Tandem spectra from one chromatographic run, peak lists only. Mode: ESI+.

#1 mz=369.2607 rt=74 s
{81.069, 16} | {95.088, 11} | {111.044, 12} | {115.080, 6} | {119.088, 13} | {121.104, 26} | {223.094, 18} | {277.178, 20}
{309.186, 62} | {309.277, 10} | {309.289, 21} | {310.274, 62} | {333.288, 65} | {369.261, 999}

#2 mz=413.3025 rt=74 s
{59.062, 29} | {95.088, 19} | {119.084, 16} | {121.098, 22} | {133.066, 34} | {147.120, 18} | {163.146, 19} | {195.116, 21}
{259.199, 16} | {269.191, 12} | {271.205, 62} | {277.214, 100} | {356.157, 70} | {367.298, 43} | {371.287, 29} | {378.310, 116}
{395.287, 30} | {413.307, 999}

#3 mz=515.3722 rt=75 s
{455.180, 13} | {455.232, 6} | {456.245, 19} | {457.205, 32} | {457.240, 6} | {479.403, 20} | {497.351, 20} | {513.758, 14}
{515.369, 999}

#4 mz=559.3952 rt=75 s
{104.107, 182} | {105.109, 45} | {162.955, 62} | {387.192, 59} | {473.269, 99} | {499.224, 154} | {500.224, 999} | {559.396, 851}

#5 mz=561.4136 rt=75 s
{104.105, 27} | {164.955, 7} | {165.032, 11} | {262.050, 6} | {331.133, 7} | {337.234, 7} | {339.252, 18} | {387.191, 6}
{389.201, 18} | {395.104, 26} | {451.164, 98} | {501.226, 19} | {502.228, 130} | {525.422, 9} | {531.298, 22} | {543.402, 19}
{559.673, 9} | {561.412, 999}

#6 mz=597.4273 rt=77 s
{104.106, 298} | {125.000, 80} | {184.072, 448} | {512.191, 22} | {542.311, 34} | {597.423, 999}

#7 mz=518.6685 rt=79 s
{86.102, 84} | {104.104, 246} | {184.073, 999} | {313.268, 320} | {319.193, 81} | {381.300, 294} | {421.356, 248} | {456.191, 64}
{459.242, 388} | {474.199, 131} | {482.374, 199} | {483.307, 66} | {500.313, 202} | {500.382, 270} | {501.391, 540}

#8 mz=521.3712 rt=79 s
{104.107, 187} | {105.111, 49} | {124.999, 68} | {184.073, 999} | {185.076, 302} | {503.334, 405}

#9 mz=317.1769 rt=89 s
{97.970, 6} | {98.974, 16} | {110.972, 10} | {119.014, 11} | {147.047, 12} | {159.036, 24} | {185.050, 35} | {196.909, 18}
{256.963, 46} | {261.115, 16} | {274.973, 26} | {279.134, 11} | {295.191, 17} | {299.269, 17} | {317.179, 999}

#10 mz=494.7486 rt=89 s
{86.101, 113} | {184.071, 786} | {247.247, 288} | {312.265, 215} | {398.355, 487} | {416.355, 187} | {434.374, 636} | {435.142, 763}
{441.369, 512} | {459.380, 785} | {476.311, 798} | {476.379, 133} | {477.317, 533} | {477.397, 999}

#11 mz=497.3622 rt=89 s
{124.999, 46} | {184.073, 999} | {185.076, 315} | {479.332, 86}

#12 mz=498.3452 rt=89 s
{124.999, 25} | {184.073, 506} | {185.076, 218} | {186.077, 168} | {480.335, 62} | {498.346, 999}

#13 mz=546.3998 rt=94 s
{86.096, 43} | {104.107, 205} | {124.999, 47} | {184.073, 999} | {528.346, 348}

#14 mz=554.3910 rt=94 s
{184.073, 233} | {478.329, 58} | {496.340, 999} | {554.395, 115}

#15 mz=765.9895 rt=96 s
{104.107, 41} | {459.248, 269} | {518.322, 999} | {519.326, 143} | {765.987, 184}

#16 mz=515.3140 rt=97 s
{86.098, 14} | {104.107, 129} | {162.946, 19} | {184.074, 13} | {240.100, 17} | {313.275, 48} | {316.950, 13} | {359.178, 10}
{419.191, 13} | {419.252, 18} | {431.189, 27} | {449.197, 10} | {475.215, 18} | {478.260, 33} | {478.331, 133} | {479.333, 15}
{485.778, 54} | {515.315, 999}

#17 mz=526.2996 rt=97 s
{86.098, 44} | {104.107, 220} | {124.999, 45} | {162.947, 70} | {184.072, 117} | {203.007, 117} | {262.082, 93} | {338.927, 34}
{370.169, 57} | {402.042, 37} | {419.183, 69} | {431.184, 38} | {459.255, 88} | {478.256, 67} | {483.248, 53} | {485.301, 50}
{509.406, 77} | {526.302, 999}

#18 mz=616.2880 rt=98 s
{104.108, 31} | {203.008, 101} | {262.083, 72} | {425.322, 23} | {453.181, 45} | {459.251, 129} | {475.224, 92} | {498.141, 47}
{513.190, 574} | {518.325, 152} | {534.294, 287} | {556.280, 84} | {557.169, 268} | {616.293, 999}

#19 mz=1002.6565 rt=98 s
{104.109, 12} | {184.073, 10} | {459.252, 10} | {478.327, 8} | {496.339, 78} | {497.341, 19} | {498.347, 7} | {499.342, 8}
{510.353, 6} | {518.323, 49} | {519.319, 8} | {754.997, 16} | {755.497, 7} | {991.670, 128} | {992.670, 40} | {999.413, 9}
{999.898, 7} | {1002.657, 999}

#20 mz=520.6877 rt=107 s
{86.095, 45} | {104.107, 280} | {125.001, 93} | {146.981, 73} | {184.072, 999} | {258.115, 40} | {383.304, 44} | {460.250, 80}
{460.273, 75} | {461.254, 649} | {502.330, 266} | {502.397, 124} | {504.366, 175}

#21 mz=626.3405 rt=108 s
{104.107, 444} | {105.111, 87} | {463.221, 284} | {485.265, 444} | {544.339, 999} | {566.320, 128} | {626.342, 747}

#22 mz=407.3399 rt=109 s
{149.023, 101} | {155.018, 72} | {167.034, 43} | {239.149, 51} | {240.103, 51} | {265.210, 54} | {319.190, 59} | {325.213, 999}
{329.241, 45} | {347.195, 219} | {371.295, 80} | {389.343, 270}

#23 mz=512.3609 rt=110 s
{104.107, 16} | {125.001, 27} | {184.073, 369} | {185.077, 195} | {186.077, 127} | {417.379, 18} | {431.390, 15} | {441.376, 16}
{459.383, 31} | {477.395, 36} | {494.354, 67} | {495.400, 91} | {512.363, 999}

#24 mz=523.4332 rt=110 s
{86.097, 43} | {104.107, 246} | {105.111, 63} | {124.999, 65} | {184.073, 999} | {185.076, 308} | {340.293, 58} | {505.350, 481}
{521.681, 43}

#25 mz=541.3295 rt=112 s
{104.106, 106} | {184.072, 36} | {219.173, 32} | {321.210, 22} | {339.288, 39} | {457.204, 58} | {501.230, 40} | {504.276, 54}
{504.343, 147} | {505.357, 28} | {505.430, 39} | {506.424, 26} | {511.795, 53} | {512.290, 25} | {523.369, 22} | {523.433, 60}
{539.578, 23} | {541.331, 999}

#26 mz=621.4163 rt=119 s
{104.108, 202} | {184.072, 709} | {322.210, 227} | {446.199, 89} | {505.267, 256} | {505.282, 370} | {532.331, 117} | {539.248, 88}
{543.377, 118} | {556.281, 90} | {560.315, 120} | {561.305, 999} | {561.385, 260} | {562.294, 310} | {565.217, 120} | {604.464, 124}
{604.503, 124} | {615.465, 387}

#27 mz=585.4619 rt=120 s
{104.107, 176} | {146.982, 9} | {287.160, 15} | {327.286, 30} | {361.229, 10} | {371.232, 8} | {387.196, 17} | {429.240, 11}
{473.268, 100} | {503.332, 15} | {510.360, 22} | {532.341, 12} | {532.447, 7} | {550.454, 20} | {555.312, 17} | {567.400, 18}
{568.465, 13} | {585.460, 999}

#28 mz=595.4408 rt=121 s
{86.097, 124} | {104.108, 12} | {184.072, 47} | {185.075, 16} | {316.201, 11} | {405.374, 18} | {435.351, 12} | {463.373, 10}
{510.364, 19} | {524.371, 75} | {535.359, 19} | {536.287, 34} | {539.207, 14} | {559.471, 60} | {560.474, 32} | {565.331, 14}
{577.481, 91} | {595.444, 999}

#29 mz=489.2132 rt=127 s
{147.020, 143} | {175.017, 52} | {241.062, 43} | {321.029, 440} | {377.091, 999} | {433.156, 609} | {489.219, 673}

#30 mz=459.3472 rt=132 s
{104.992, 24} | {279.217, 131} | {297.198, 9} | {297.227, 60} | {301.141, 44} | {301.211, 126} | {315.238, 12} | {339.239, 42}
{339.273, 24} | {357.247, 20} | {357.284, 22} | {377.196, 14} | {399.296, 34} | {399.330, 43} | {417.309, 25} | {417.344, 10}
{441.371, 34} | {459.346, 999}

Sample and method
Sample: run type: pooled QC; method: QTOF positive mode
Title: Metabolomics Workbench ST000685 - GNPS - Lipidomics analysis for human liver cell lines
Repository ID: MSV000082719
